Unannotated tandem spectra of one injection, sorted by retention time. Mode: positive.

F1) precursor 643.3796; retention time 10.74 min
{104.097, 6}
{133.104, 6}
{158.965, 6}
{172.115, 6}
{226.950, 12}
{371.161, 7}
{457.128, 6}
{468.147, 6}
{470.147, 10}
{542.742, 7}
{627.349, 6}
{640.268, 27}
{640.444, 95}
{640.559, 7}
{640.882, 11}
{640.947, 100}
{641.267, 17}
{641.446, 45}

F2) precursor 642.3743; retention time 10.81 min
{116.052, 6}
{172.116, 9}
{283.260, 6}
{371.158, 5}
{378.108, 8}
{379.095, 6}
{398.084, 5}
{429.211, 6}
{452.160, 5}
{453.131, 5}
{455.123, 7}
{468.146, 14}
{469.150, 10}
{470.150, 5}
{579.095, 5}
{611.936, 4}
{640.266, 34}
{640.444, 100}

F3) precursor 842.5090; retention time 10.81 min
{146.121, 11}
{158.961, 10}
{226.950, 76}
{235.117, 10}
{362.926, 23}
{430.914, 22}
{490.248, 10}
{498.901, 20}
{566.893, 13}
{607.247, 10}
{622.282, 100}
{623.288, 44}
{624.291, 18}
{634.876, 12}
{637.308, 11}
{702.859, 29}
{703.867, 12}
{786.467, 11}

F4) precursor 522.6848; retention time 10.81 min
{184.887, 100}
{226.950, 53}
{226.978, 62}
{236.245, 67}
{252.759, 58}
{252.873, 88}
{269.952, 58}
{270.280, 81}
{270.323, 75}
{318.864, 51}
{320.869, 82}
{322.864, 62}
{385.171, 99}
{424.478, 61}
{446.255, 57}
{463.919, 55}
{482.987, 65}
{520.491, 56}

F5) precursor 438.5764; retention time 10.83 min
{158.968, 17}
{214.254, 41}
{224.095, 22}
{242.286, 20}
{294.233, 17}
{317.655, 21}
{318.223, 19}
{328.269, 18}
{341.686, 19}
{342.326, 20}
{353.925, 21}
{358.229, 18}
{371.163, 100}
{373.168, 25}
{398.443, 20}
{406.716, 17}
{417.200, 18}
{417.933, 17}

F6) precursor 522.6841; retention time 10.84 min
{107.873, 40}
{158.970, 41}
{184.887, 91}
{186.883, 38}
{252.881, 45}
{266.100, 37}
{270.314, 100}
{320.861, 69}
{332.849, 36}
{359.401, 38}
{366.978, 51}
{388.852, 64}
{453.398, 48}
{454.849, 37}
{464.199, 42}
{478.495, 44}
{488.854, 40}
{520.580, 44}

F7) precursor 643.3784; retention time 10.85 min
{226.955, 8}
{265.970, 6}
{308.892, 5}
{336.928, 9}
{439.152, 5}
{453.129, 6}
{470.148, 6}
{507.139, 5}
{576.419, 6}
{580.501, 6}
{623.520, 5}
{633.724, 6}
{640.269, 19}
{640.440, 100}
{640.944, 35}
{641.039, 5}
{641.265, 14}
{641.447, 49}

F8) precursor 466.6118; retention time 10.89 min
{158.961, 38}
{184.894, 43}
{226.949, 100}
{242.289, 67}
{279.888, 35}
{314.153, 31}
{397.236, 35}
{401.200, 35}
{419.321, 39}
{450.267, 44}
{463.207, 29}
{463.358, 34}
{464.301, 32}
{464.786, 34}

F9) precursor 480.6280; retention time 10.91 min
{208.868, 55}
{226.176, 65}
{241.282, 67}
{243.289, 49}
{266.091, 91}
{276.238, 55}
{277.145, 63}
{295.111, 48}
{324.060, 55}
{390.793, 45}
{405.300, 52}
{439.148, 100}
{441.302, 55}
{442.188, 51}
{442.303, 62}
{446.277, 61}
{477.329, 50}
{477.485, 45}

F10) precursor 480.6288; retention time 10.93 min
{146.991, 29}
{175.113, 29}
{228.225, 32}
{242.284, 56}
{244.079, 32}
{254.290, 28}
{257.279, 32}
{258.983, 30}
{266.099, 29}
{306.243, 34}
{313.083, 31}
{371.176, 34}
{385.204, 32}
{413.260, 30}
{424.349, 30}
{434.390, 36}
{441.299, 100}
{478.530, 30}

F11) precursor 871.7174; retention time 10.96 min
{158.963, 25}
{226.952, 58}
{243.948, 17}
{362.921, 16}
{430.912, 27}
{438.496, 19}
{533.256, 66}
{534.259, 24}
{566.893, 26}
{592.259, 56}
{593.273, 100}
{594.281, 44}
{625.310, 18}
{634.909, 22}
{680.395, 16}
{740.213, 18}
{770.826, 22}
{869.434, 16}

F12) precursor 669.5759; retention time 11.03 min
{226.953, 100}
{239.243, 17}
{311.306, 18}
{362.925, 29}
{363.942, 15}
{392.952, 25}
{430.912, 30}
{433.929, 16}
{435.336, 17}
{482.303, 15}
{507.244, 15}
{537.911, 15}
{566.886, 21}
{573.760, 16}
{599.448, 15}
{647.433, 22}
{667.126, 17}
{667.451, 18}

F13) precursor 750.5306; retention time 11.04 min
{135.055, 7}
{158.963, 16}
{216.920, 7}
{226.952, 23}
{336.921, 7}
{418.287, 8}
{423.288, 8}
{430.916, 8}
{693.361, 11}
{709.379, 100}
{710.385, 37}
{711.379, 25}
{712.382, 14}
{746.849, 9}
{747.526, 10}
{748.459, 9}
{748.510, 8}
{748.857, 8}

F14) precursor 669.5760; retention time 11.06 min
{104.995, 23}
{133.977, 19}
{158.964, 38}
{195.086, 19}
{210.974, 24}
{226.952, 100}
{283.260, 23}
{295.946, 27}
{310.307, 22}
{325.158, 19}
{362.926, 29}
{384.377, 19}
{430.913, 21}
{620.751, 19}
{665.950, 19}
{666.713, 21}
{667.494, 23}
{667.993, 20}

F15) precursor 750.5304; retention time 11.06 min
{177.101, 7}
{226.948, 16}
{417.275, 9}
{430.910, 16}
{458.263, 7}
{495.275, 7}
{495.601, 7}
{611.923, 7}
{634.884, 9}
{669.472, 7}
{693.346, 8}
{709.380, 100}
{710.382, 52}
{711.384, 56}
{712.385, 30}
{747.849, 12}
{748.853, 9}
{750.541, 11}

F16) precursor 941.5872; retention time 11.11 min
{158.959, 11}
{226.949, 100}
{294.943, 12}
{362.924, 14}
{430.914, 27}
{438.499, 12}
{494.573, 13}
{498.897, 11}
{522.593, 12}
{566.889, 22}
{694.596, 12}
{702.859, 19}
{770.842, 14}
{838.843, 12}
{939.545, 17}
{939.593, 20}
{939.675, 17}
{941.598, 13}

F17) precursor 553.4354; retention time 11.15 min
{158.965, 2}
{226.954, 3}
{352.900, 4}
{420.883, 5}
{442.220, 3}
{464.254, 3}
{493.561, 3}
{495.342, 3}
{497.280, 100}
{498.283, 52}
{499.283, 7}
{500.288, 3}
{508.548, 5}
{509.550, 4}
{550.632, 5}
{551.334, 2}
{551.371, 4}
{551.622, 5}

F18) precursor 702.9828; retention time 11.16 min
{158.965, 31}
{194.947, 7}
{196.071, 7}
{200.955, 7}
{226.950, 56}
{294.940, 15}
{362.925, 16}
{430.913, 100}
{431.918, 7}
{498.896, 36}
{565.462, 9}
{566.889, 9}
{634.872, 9}
{669.453, 9}
{669.961, 11}
{670.980, 20}
{698.979, 9}
{701.393, 15}

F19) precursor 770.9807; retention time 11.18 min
{116.052, 7}
{158.964, 20}
{226.951, 100}
{298.191, 7}
{352.876, 6}
{362.924, 19}
{430.913, 23}
{439.502, 7}
{448.836, 7}
{473.071, 13}
{498.899, 15}
{509.377, 7}
{549.104, 7}
{566.890, 15}
{568.911, 10}
{634.875, 24}
{702.863, 9}
{768.863, 7}

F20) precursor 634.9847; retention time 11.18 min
{90.978, 10}
{121.065, 13}
{124.088, 10}
{158.962, 44}
{183.001, 10}
{226.951, 100}
{254.312, 9}
{297.175, 10}
{343.275, 10}
{362.925, 71}
{430.914, 52}
{498.802, 10}
{498.904, 45}
{519.950, 10}
{537.595, 9}
{608.837, 9}
{632.354, 10}
{633.423, 39}

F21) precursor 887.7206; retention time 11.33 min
{227.061, 25}
{515.489, 16}
{522.507, 14}
{531.501, 20}
{539.503, 15}
{548.503, 14}
{549.518, 40}
{550.525, 25}
{567.162, 14}
{591.547, 40}
{591.619, 13}
{592.550, 25}
{608.552, 36}
{609.568, 100}
{610.571, 76}
{611.571, 16}
{626.622, 11}
{885.986, 13}

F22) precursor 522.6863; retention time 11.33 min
{135.066, 40}
{184.978, 61}
{204.075, 34}
{205.191, 50}
{227.060, 36}
{234.981, 44}
{252.996, 100}
{261.143, 55}
{280.196, 40}
{321.016, 39}
{363.096, 44}
{385.350, 41}
{440.356, 34}
{457.061, 37}
{457.099, 37}
{481.525, 36}
{499.146, 38}
{520.834, 92}

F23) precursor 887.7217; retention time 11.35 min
{227.003, 31}
{363.011, 21}
{418.349, 9}
{504.358, 12}
{531.363, 24}
{548.370, 15}
{549.379, 30}
{550.381, 31}
{551.385, 10}
{560.363, 9}
{591.402, 32}
{592.408, 16}
{593.426, 10}
{608.412, 27}
{609.418, 100}
{610.420, 58}
{611.437, 13}
{885.732, 9}

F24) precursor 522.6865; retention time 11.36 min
{175.172, 26}
{182.935, 28}
{184.932, 66}
{227.005, 79}
{239.269, 36}
{270.334, 28}
{298.373, 35}
{321.034, 26}
{349.972, 28}
{371.268, 32}
{388.945, 34}
{405.957, 26}
{419.319, 26}
{457.958, 30}
{479.671, 27}
{483.444, 28}
{520.361, 32}
{520.704, 100}

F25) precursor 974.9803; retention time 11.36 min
{159.000, 17}
{227.007, 100}
{228.013, 11}
{295.013, 10}
{363.010, 53}
{431.018, 18}
{471.533, 11}
{494.689, 14}
{495.688, 14}
{567.027, 15}
{635.021, 11}
{636.034, 11}
{703.031, 15}
{771.032, 16}
{771.070, 15}
{824.534, 11}
{839.042, 13}
{907.060, 15}

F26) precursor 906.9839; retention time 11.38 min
{227.005, 100}
{295.011, 15}
{363.016, 47}
{431.013, 22}
{511.360, 11}
{555.363, 19}
{567.021, 13}
{581.354, 18}
{599.380, 16}
{600.376, 11}
{613.393, 18}
{631.406, 36}
{632.402, 21}
{635.032, 37}
{703.026, 24}
{771.032, 47}
{839.058, 14}
{903.812, 12}

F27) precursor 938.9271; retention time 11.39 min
{159.001, 32}
{227.004, 100}
{228.006, 10}
{232.951, 9}
{295.017, 13}
{296.015, 9}
{297.184, 11}
{344.243, 9}
{363.011, 34}
{431.022, 15}
{487.346, 12}
{499.016, 15}
{499.324, 9}
{544.376, 10}
{567.024, 23}
{585.417, 10}
{635.029, 18}
{703.034, 16}

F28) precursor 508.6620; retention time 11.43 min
{143.819, 4}
{149.166, 4}
{227.007, 8}
{256.323, 12}
{306.966, 4}
{343.214, 4}
{372.256, 6}
{382.187, 5}
{416.880, 4}
{439.260, 7}
{441.987, 5}
{442.171, 4}
{451.904, 4}
{469.444, 5}
{476.324, 5}
{481.328, 5}
{504.365, 5}
{508.669, 100}

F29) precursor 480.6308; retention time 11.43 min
{134.121, 72}
{164.143, 83}
{235.176, 67}
{256.322, 83}
{264.942, 70}
{343.236, 82}
{353.181, 67}
{364.275, 69}
{385.236, 76}
{409.360, 82}
{411.213, 63}
{413.353, 67}
{415.257, 72}
{433.447, 76}
{439.254, 69}
{441.405, 67}
{445.892, 100}

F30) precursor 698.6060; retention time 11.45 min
{159.002, 12}
{227.007, 96}
{252.931, 8}
{363.015, 33}
{364.020, 7}
{431.019, 71}
{466.358, 8}
{499.019, 24}
{567.028, 100}
{569.021, 8}
{635.029, 9}
{673.495, 8}
{677.384, 7}
{681.701, 8}
{695.628, 9}
{696.171, 8}
{696.630, 8}
{696.773, 9}

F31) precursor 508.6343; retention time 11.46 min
{168.838, 44}
{172.163, 100}
{221.202, 47}
{227.007, 80}
{248.752, 49}
{252.938, 50}
{264.267, 51}
{320.087, 43}
{371.271, 88}
{376.054, 50}
{427.424, 62}
{439.256, 80}
{443.408, 51}
{462.558, 47}
{469.437, 69}
{476.357, 51}
{506.554, 46}
{506.686, 47}

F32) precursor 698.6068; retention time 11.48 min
{111.106, 14}
{156.183, 13}
{159.001, 29}
{227.006, 100}
{321.263, 14}
{329.275, 13}
{431.019, 76}
{432.206, 14}
{467.975, 14}
{555.069, 13}
{567.026, 50}
{567.104, 14}
{571.045, 15}
{635.031, 24}
{653.608, 12}
{696.171, 13}
{696.679, 25}
{697.106, 14}

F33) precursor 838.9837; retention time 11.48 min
{125.125, 9}
{159.003, 15}
{227.006, 100}
{228.011, 9}
{229.016, 13}
{249.216, 9}
{295.012, 12}
{301.248, 10}
{352.999, 9}
{363.017, 27}
{431.019, 44}
{499.019, 21}
{531.316, 9}
{567.025, 78}
{635.031, 9}
{649.478, 9}
{703.040, 15}
{771.039, 14}

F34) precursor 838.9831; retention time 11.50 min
{158.962, 20}
{226.951, 100}
{227.950, 6}
{294.935, 8}
{318.299, 7}
{362.125, 7}
{362.924, 16}
{430.914, 22}
{431.906, 7}
{498.904, 14}
{566.892, 48}
{573.362, 7}
{622.812, 7}
{634.867, 32}
{635.872, 9}
{702.863, 73}
{703.873, 11}
{770.847, 17}

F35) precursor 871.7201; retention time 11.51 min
{158.964, 13}
{160.973, 11}
{178.068, 11}
{226.950, 100}
{228.955, 10}
{299.113, 10}
{362.927, 26}
{430.911, 21}
{495.573, 16}
{499.923, 13}
{519.237, 12}
{533.257, 40}
{534.249, 20}
{566.890, 37}
{592.268, 22}
{593.276, 60}
{594.283, 20}
{831.298, 11}

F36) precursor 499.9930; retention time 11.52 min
{158.961, 29}
{184.893, 14}
{217.101, 8}
{226.951, 100}
{227.954, 7}
{230.922, 7}
{340.303, 7}
{362.926, 36}
{363.930, 9}
{364.936, 7}
{365.925, 7}
{428.984, 7}
{430.758, 7}
{458.346, 8}
{493.828, 8}
{496.573, 21}
{496.826, 9}
{497.579, 21}

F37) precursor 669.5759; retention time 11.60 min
{158.962, 33}
{169.939, 13}
{212.081, 14}
{226.948, 100}
{292.964, 14}
{294.936, 16}
{311.199, 14}
{362.925, 67}
{366.912, 15}
{430.912, 52}
{498.901, 19}
{499.911, 24}
{508.560, 13}
{532.940, 13}
{538.781, 13}
{634.874, 18}
{640.461, 12}
{666.473, 19}

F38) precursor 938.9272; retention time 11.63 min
{158.962, 20}
{226.949, 100}
{227.954, 17}
{288.157, 10}
{362.925, 31}
{411.278, 10}
{430.910, 17}
{487.216, 11}
{498.894, 15}
{541.260, 10}
{566.888, 11}
{585.257, 17}
{634.871, 26}
{663.252, 10}
{702.862, 14}
{770.855, 11}
{936.530, 12}
{936.594, 10}

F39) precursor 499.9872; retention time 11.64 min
{120.965, 7}
{158.962, 56}
{159.970, 8}
{162.936, 7}
{184.886, 15}
{201.770, 7}
{226.951, 100}
{227.952, 13}
{294.943, 12}
{362.926, 31}
{404.209, 6}
{430.913, 10}
{496.567, 17}
{497.300, 12}
{497.456, 7}
{497.540, 8}
{497.572, 17}
{497.815, 8}

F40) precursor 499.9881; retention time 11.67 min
{132.126, 5}
{158.963, 16}
{178.802, 7}
{184.888, 13}
{226.950, 100}
{227.953, 7}
{252.875, 5}
{289.181, 5}
{294.939, 5}
{324.359, 6}
{362.925, 20}
{363.928, 5}
{383.321, 6}
{388.811, 8}
{388.851, 5}
{495.573, 5}
{496.566, 26}
{497.573, 15}

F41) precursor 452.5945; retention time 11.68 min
{117.070, 73}
{156.145, 100}
{190.982, 63}
{226.949, 56}
{230.242, 56}
{265.959, 68}
{321.199, 68}
{352.805, 57}
{370.182, 65}
{370.815, 62}
{385.177, 57}
{433.260, 56}
{451.065, 71}

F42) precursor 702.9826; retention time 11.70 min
{158.962, 11}
{226.951, 40}
{227.952, 5}
{294.936, 8}
{362.927, 28}
{430.914, 100}
{431.920, 5}
{495.563, 4}
{498.900, 33}
{499.896, 7}
{566.887, 15}
{634.867, 8}
{669.964, 4}
{698.990, 8}
{699.484, 16}
{699.992, 5}
{700.648, 4}
{701.443, 4}

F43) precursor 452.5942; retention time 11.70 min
{226.250, 45}
{226.946, 91}
{228.224, 45}
{229.280, 57}
{254.290, 44}
{320.875, 46}
{337.168, 52}
{337.850, 52}
{385.234, 100}
{396.161, 48}
{403.191, 54}
{413.295, 44}
{436.476, 61}
{444.408, 56}
{450.501, 46}

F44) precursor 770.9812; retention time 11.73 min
{137.057, 5}
{158.963, 27}
{226.222, 5}
{226.949, 100}
{227.953, 10}
{362.923, 39}
{430.909, 49}
{432.948, 5}
{498.898, 61}
{499.910, 12}
{566.882, 39}
{634.874, 20}
{635.905, 5}
{702.865, 25}
{703.879, 6}
{767.469, 5}
{767.529, 6}
{768.507, 7}

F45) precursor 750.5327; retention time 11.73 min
{135.005, 5}
{226.949, 21}
{430.909, 6}
{447.900, 6}
{494.556, 5}
{512.925, 5}
{606.426, 6}
{661.566, 5}
{693.357, 7}
{709.376, 100}
{710.379, 41}
{710.433, 6}
{711.382, 30}
{712.383, 12}
{713.371, 8}
{714.387, 5}
{747.856, 6}
{748.538, 5}

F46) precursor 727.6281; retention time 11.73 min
{115.108, 21}
{226.952, 21}
{326.212, 22}
{362.930, 23}
{383.274, 23}
{406.982, 23}
{430.914, 24}
{453.191, 24}
{494.313, 22}
{522.839, 23}
{557.391, 23}
{566.884, 40}
{592.817, 22}
{685.436, 100}
{686.440, 30}
{687.445, 25}
{724.247, 27}
{725.498, 29}

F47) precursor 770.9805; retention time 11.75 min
{158.965, 14}
{179.033, 7}
{226.949, 100}
{294.938, 9}
{360.940, 7}
{362.925, 41}
{366.298, 7}
{369.172, 7}
{430.914, 59}
{430.981, 7}
{498.899, 74}
{499.899, 11}
{566.887, 49}
{567.896, 11}
{634.875, 45}
{702.864, 14}
{767.407, 8}
{767.666, 7}

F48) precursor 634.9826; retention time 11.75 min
{126.100, 10}
{158.962, 48}
{226.879, 11}
{226.950, 100}
{228.953, 14}
{272.193, 10}
{294.939, 29}
{301.209, 10}
{319.212, 10}
{362.923, 98}
{363.934, 22}
{364.926, 10}
{430.912, 78}
{498.896, 22}
{631.428, 14}
{631.548, 10}
{632.579, 14}
{633.411, 24}

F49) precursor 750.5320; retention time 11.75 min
{204.067, 8}
{226.951, 23}
{294.941, 8}
{338.971, 9}
{362.930, 13}
{383.271, 9}
{494.556, 12}
{653.292, 10}
{693.351, 10}
{695.346, 12}
{704.126, 8}
{709.378, 100}
{710.382, 61}
{711.379, 69}
{712.376, 43}
{713.382, 8}
{747.860, 14}
{748.861, 8}

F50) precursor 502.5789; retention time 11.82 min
{128.142, 21}
{158.964, 45}
{226.953, 64}
{227.951, 100}
{228.954, 35}
{253.885, 24}
{320.859, 29}
{363.932, 32}
{364.059, 26}
{367.221, 20}
{430.909, 28}
{438.287, 21}
{458.189, 25}
{467.251, 20}
{497.914, 20}
{500.279, 22}
{500.310, 21}
{500.522, 40}

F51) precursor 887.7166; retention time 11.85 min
{158.965, 14}
{226.951, 21}
{229.769, 12}
{362.923, 19}
{430.909, 11}
{503.233, 11}
{521.232, 11}
{531.241, 15}
{549.244, 29}
{550.257, 19}
{559.232, 11}
{560.236, 12}
{563.249, 12}
{591.255, 22}
{608.261, 25}
{609.269, 100}
{610.273, 42}
{611.266, 16}

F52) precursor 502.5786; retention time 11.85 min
{159.965, 39}
{170.963, 39}
{173.808, 43}
{184.886, 34}
{202.912, 37}
{226.949, 95}
{227.956, 77}
{228.952, 70}
{252.873, 51}
{261.023, 49}
{302.856, 39}
{333.968, 45}
{432.126, 43}
{456.835, 49}
{459.353, 37}
{482.428, 38}
{496.148, 37}
{500.519, 100}

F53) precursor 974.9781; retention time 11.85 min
{158.967, 16}
{226.949, 67}
{362.923, 29}
{430.913, 100}
{431.913, 12}
{494.565, 50}
{495.562, 33}
{496.573, 9}
{498.905, 28}
{566.893, 12}
{634.877, 13}
{643.361, 9}
{680.741, 10}
{838.834, 27}
{877.810, 10}
{906.826, 11}
{909.540, 9}
{916.570, 8}

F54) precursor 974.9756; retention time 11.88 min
{158.964, 20}
{200.949, 10}
{226.949, 100}
{294.942, 12}
{362.924, 26}
{363.928, 12}
{430.909, 32}
{494.561, 89}
{495.568, 42}
{566.881, 13}
{632.279, 11}
{702.863, 23}
{703.878, 12}
{770.865, 24}
{838.840, 22}
{873.840, 10}
{971.553, 13}
{973.464, 10}

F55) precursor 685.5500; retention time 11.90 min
{158.958, 35}
{176.101, 34}
{226.951, 46}
{227.953, 31}
{256.962, 29}
{264.924, 37}
{301.171, 29}
{311.298, 30}
{323.772, 29}
{362.922, 32}
{371.160, 32}
{412.142, 30}
{430.911, 34}
{438.504, 31}
{522.593, 42}
{552.897, 32}
{608.842, 36}
{683.437, 100}

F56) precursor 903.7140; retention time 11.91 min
{158.961, 11}
{226.951, 100}
{227.953, 10}
{294.942, 8}
{362.923, 22}
{363.943, 8}
{430.908, 27}
{486.198, 10}
{498.903, 10}
{537.231, 17}
{631.243, 9}
{634.875, 11}
{702.865, 24}
{761.493, 8}
{770.848, 13}
{826.542, 7}
{885.557, 9}
{901.575, 13}

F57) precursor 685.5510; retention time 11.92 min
{226.950, 100}

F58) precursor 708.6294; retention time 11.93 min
{97.104, 8}
{158.961, 8}
{226.948, 12}
{433.277, 8}
{439.202, 30}
{440.215, 12}
{495.267, 100}
{496.267, 27}
{497.274, 9}
{507.140, 11}
{551.326, 50}
{552.335, 41}
{553.332, 10}
{607.382, 32}
{650.326, 7}
{663.454, 71}
{664.456, 63}
{665.463, 8}

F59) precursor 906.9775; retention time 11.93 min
{226.949, 100}
{239.117, 9}
{242.923, 14}
{294.940, 14}
{362.928, 60}
{430.912, 79}
{631.253, 25}
{631.945, 9}
{702.870, 25}
{703.156, 9}
{770.854, 39}
{771.852, 16}
{838.838, 21}
{839.830, 12}
{872.818, 10}
{886.533, 9}
{903.559, 37}
{904.559, 29}

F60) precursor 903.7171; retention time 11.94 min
{158.966, 29}
{198.808, 13}
{226.950, 100}
{294.935, 31}
{301.220, 13}
{362.924, 62}
{430.918, 38}
{498.901, 17}
{498.928, 14}
{566.886, 21}
{631.256, 17}
{634.875, 25}
{702.854, 38}
{770.856, 13}
{771.853, 15}
{838.838, 16}
{885.549, 35}
{887.569, 14}

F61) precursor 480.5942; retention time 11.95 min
{70.956, 79}
{116.108, 83}
{130.119, 64}
{165.054, 76}
{166.820, 57}
{175.961, 67}
{228.110, 78}
{229.245, 71}
{243.283, 59}
{251.048, 79}
{256.263, 100}
{257.263, 78}
{269.261, 78}
{276.946, 60}
{284.288, 60}
{286.317, 67}
{349.153, 65}
{478.539, 60}

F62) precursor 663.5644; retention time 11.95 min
{158.961, 16}
{226.955, 21}
{264.022, 9}
{270.981, 10}
{384.147, 14}
{430.914, 15}
{439.203, 34}
{441.207, 12}
{495.265, 100}
{496.267, 20}
{502.535, 10}
{551.337, 14}
{552.333, 11}
{605.333, 10}
{607.399, 27}
{608.388, 20}
{661.453, 22}
{661.574, 13}

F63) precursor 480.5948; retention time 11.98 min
{107.994, 32}
{159.001, 35}
{193.208, 31}
{214.776, 31}
{228.009, 40}
{228.289, 34}
{242.306, 39}
{243.991, 31}
{256.320, 100}
{275.898, 38}
{306.968, 30}
{315.270, 32}
{343.212, 34}
{352.425, 35}
{412.223, 30}
{413.367, 46}
{438.307, 36}

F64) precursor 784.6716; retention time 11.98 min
{107.100, 8}
{118.152, 21}
{119.154, 9}
{121.119, 8}
{122.045, 9}
{122.081, 12}
{122.125, 100}
{123.121, 50}
{124.117, 27}
{227.005, 41}
{495.382, 9}
{552.485, 9}
{567.034, 10}
{663.614, 21}
{685.602, 67}
{686.601, 44}
{687.598, 45}
{690.455, 10}

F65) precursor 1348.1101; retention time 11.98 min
{174.989, 3}
{227.008, 8}
{295.015, 3}
{431.012, 3}
{525.361, 3}
{541.023, 3}
{567.020, 4}
{608.372, 3}
{625.337, 4}
{637.112, 4}
{685.603, 100}
{686.605, 43}
{687.610, 14}
{688.344, 3}
{688.610, 4}
{762.745, 3}
{1018.027, 3}
{1327.122, 3}

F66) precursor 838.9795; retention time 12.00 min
{159.038, 20}
{173.163, 15}
{175.203, 12}
{177.221, 14}
{227.061, 100}
{295.082, 14}
{363.104, 40}
{367.091, 11}
{431.123, 24}
{499.128, 26}
{567.161, 69}
{635.181, 31}
{637.198, 11}
{703.208, 29}
{704.211, 12}
{771.223, 13}
{772.242, 14}
{835.995, 15}

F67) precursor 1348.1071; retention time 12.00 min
{227.061, 9}
{272.027, 5}
{295.090, 5}
{363.101, 5}
{431.162, 5}
{495.051, 4}
{499.155, 6}
{559.137, 5}
{567.172, 8}
{685.767, 100}
{686.774, 49}
{687.769, 18}
{689.783, 6}
{772.233, 5}
{987.437, 5}
{1024.788, 5}
{1111.337, 6}
{1330.425, 5}

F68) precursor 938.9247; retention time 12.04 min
{159.039, 16}
{227.060, 100}
{273.223, 15}
{277.271, 22}
{277.309, 55}
{363.098, 22}
{421.103, 12}
{431.119, 39}
{499.140, 36}
{499.458, 14}
{567.166, 24}
{591.528, 12}
{635.186, 27}
{669.825, 12}
{699.617, 22}
{703.202, 14}
{771.237, 16}
{772.229, 16}

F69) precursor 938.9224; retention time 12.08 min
{159.041, 15}
{227.063, 100}
{228.066, 9}
{276.199, 11}
{277.275, 9}
{277.308, 12}
{314.305, 9}
{363.100, 16}
{365.106, 14}
{431.124, 15}
{499.150, 9}
{520.417, 10}
{526.485, 10}
{537.481, 11}
{629.555, 12}
{635.180, 16}
{700.634, 15}
{704.273, 9}

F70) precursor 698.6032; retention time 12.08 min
{137.147, 6}
{158.871, 5}
{159.042, 13}
{227.061, 100}
{345.341, 6}
{363.102, 16}
{423.394, 6}
{431.120, 31}
{432.117, 8}
{464.556, 6}
{499.147, 13}
{567.160, 24}
{629.895, 9}
{633.751, 6}
{635.176, 10}
{681.872, 6}
{695.810, 7}
{696.860, 5}

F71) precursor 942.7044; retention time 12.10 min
{130.045, 9}
{159.043, 21}
{227.059, 100}
{228.062, 19}
{277.309, 27}
{431.117, 20}
{466.762, 15}
{467.533, 11}
{499.139, 16}
{567.167, 12}
{595.561, 10}
{639.598, 12}
{685.756, 15}
{699.616, 12}
{703.202, 14}
{771.213, 13}
{873.057, 11}
{940.009, 13}

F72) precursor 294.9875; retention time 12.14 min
{90.997, 8}
{147.964, 4}
{155.093, 4}
{159.002, 100}
{160.009, 4}
{160.169, 9}
{160.198, 5}
{161.172, 4}
{213.163, 6}
{227.006, 62}
{227.069, 6}
{228.014, 8}
{255.214, 5}
{256.218, 4}
{275.339, 4}
{292.239, 4}
{293.241, 6}
{293.315, 10}

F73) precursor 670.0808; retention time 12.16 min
{159.001, 19}
{218.152, 7}
{227.005, 100}
{228.015, 8}
{311.372, 17}
{325.203, 8}
{337.012, 8}
{363.016, 11}
{431.019, 29}
{539.727, 9}
{556.970, 8}
{557.562, 8}
{567.025, 11}
{604.666, 8}
{615.560, 7}
{647.604, 11}
{666.809, 7}
{666.896, 15}

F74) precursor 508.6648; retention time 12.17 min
{159.004, 31}
{227.006, 100}
{256.310, 29}
{269.031, 27}
{311.271, 26}
{337.008, 29}
{371.242, 66}
{372.253, 64}
{373.307, 38}
{404.928, 27}
{406.355, 30}
{435.759, 28}
{437.356, 27}
{438.872, 35}
{439.252, 92}
{456.737, 41}
{505.553, 27}
{506.681, 86}

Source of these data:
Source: Cyanobacteria
Mass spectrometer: maXis
Preparation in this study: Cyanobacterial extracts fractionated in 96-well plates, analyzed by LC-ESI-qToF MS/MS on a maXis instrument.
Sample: method: LC-ESI-qToF MS/MS, maXis
Dataset: Cyanobacteria
